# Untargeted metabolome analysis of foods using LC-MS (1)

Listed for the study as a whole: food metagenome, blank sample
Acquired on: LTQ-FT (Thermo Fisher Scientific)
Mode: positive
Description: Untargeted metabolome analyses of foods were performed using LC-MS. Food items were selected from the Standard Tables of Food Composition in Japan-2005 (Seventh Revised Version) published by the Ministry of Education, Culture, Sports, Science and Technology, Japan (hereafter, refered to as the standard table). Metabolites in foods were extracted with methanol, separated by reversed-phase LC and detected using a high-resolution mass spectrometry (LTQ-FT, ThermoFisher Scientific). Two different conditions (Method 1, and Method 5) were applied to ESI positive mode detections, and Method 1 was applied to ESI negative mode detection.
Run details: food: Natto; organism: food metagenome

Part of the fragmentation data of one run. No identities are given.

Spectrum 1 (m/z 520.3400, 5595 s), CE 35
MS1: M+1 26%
strong (>30%): 502.4186
medium (5-30%): 184.0555

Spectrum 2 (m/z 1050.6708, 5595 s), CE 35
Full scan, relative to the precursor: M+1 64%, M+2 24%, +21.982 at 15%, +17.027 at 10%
strong (>30%): 685.4097 686.4528 687.4631 692.3849 921.5753 1033.6583 1034.5448
medium (5-30%): 480.2309 593.2799 594.3677 668.5774 673.3429 674.2948 691.4100 693.3305 760.5211 808.5066 823.4054 875.1284 920.5110 1006.2612 1024.1902

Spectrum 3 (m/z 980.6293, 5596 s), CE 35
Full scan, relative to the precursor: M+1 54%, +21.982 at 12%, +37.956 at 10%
strong (>30%): 685.4680 686.4392 962.6636 963.6304
medium (5-30%): 441.3412 442.3706 522.2753 540.3740 622.3105 639.2997 640.5209 667.6582 668.6053 736.4023 737.2296 753.6201 821.1929 832.4221 849.5145 850.4053 867.2866 868.3743

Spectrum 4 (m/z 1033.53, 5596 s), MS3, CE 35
strong (>30%): 437.3902 461.4001 462.4301 592.4261 667.5148 668.7113 673.3764 789.3457 862.8881 901.7274 919.0924 920.0306 1014.8180
medium (5-30%): 433.3083 520.3097 574.5408 691.4787 874.2528 902.5615 918.3180 961.9030 1005.5205

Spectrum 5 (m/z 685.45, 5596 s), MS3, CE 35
strong (>30%): 395.1653 423.1385 441.1351 508.3819 509.5189 526.2565 554.1979 667.2854
medium (5-30%): 229.2197 328.3004 342.0666 360.0821 396.2819 413.5698 437.5576 451.4125 455.2573 459.1096 536.3778 550.2828 568.3703 572.4791

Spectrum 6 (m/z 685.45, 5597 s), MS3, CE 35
strong (>30%): 326.1363 395.2546 423.2466 441.2202 554.3233
medium (5-30%): 227.0584 296.2166 297.1417 396.0438 437.1898 455.3303 459.2179 508.3149 509.3807 536.2441 550.4655 568.4100 572.3822 621.2026 622.5020 649.5802 667.4058

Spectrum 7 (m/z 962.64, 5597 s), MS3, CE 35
strong (>30%): 621.2997 667.3929 718.5820 803.6065
medium (5-30%): 326.2859 899.7075

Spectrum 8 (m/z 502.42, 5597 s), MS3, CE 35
strong (>30%): 443.3063

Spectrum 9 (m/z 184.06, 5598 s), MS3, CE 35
strong (>30%): 86.0397
medium (5-30%): 124.9972 166.1695

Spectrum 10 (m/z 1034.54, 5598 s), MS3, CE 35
strong (>30%): 576.3762 1016.3918
medium (5-30%): 317.6469 551.3823 562.4438 667.2828 771.8381

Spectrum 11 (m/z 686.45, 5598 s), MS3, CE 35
strong (>30%): 396.4583 428.4515 441.4850 456.0834 510.4372 519.4970 537.4136 554.5399 572.3380 632.4126
medium (5-30%): 459.4994 509.3267 565.4941 650.4176

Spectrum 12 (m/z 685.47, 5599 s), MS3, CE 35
strong (>30%): 326.2271 413.2996 441.0864 444.6273 468.0544 536.6812
medium (5-30%): 483.0312
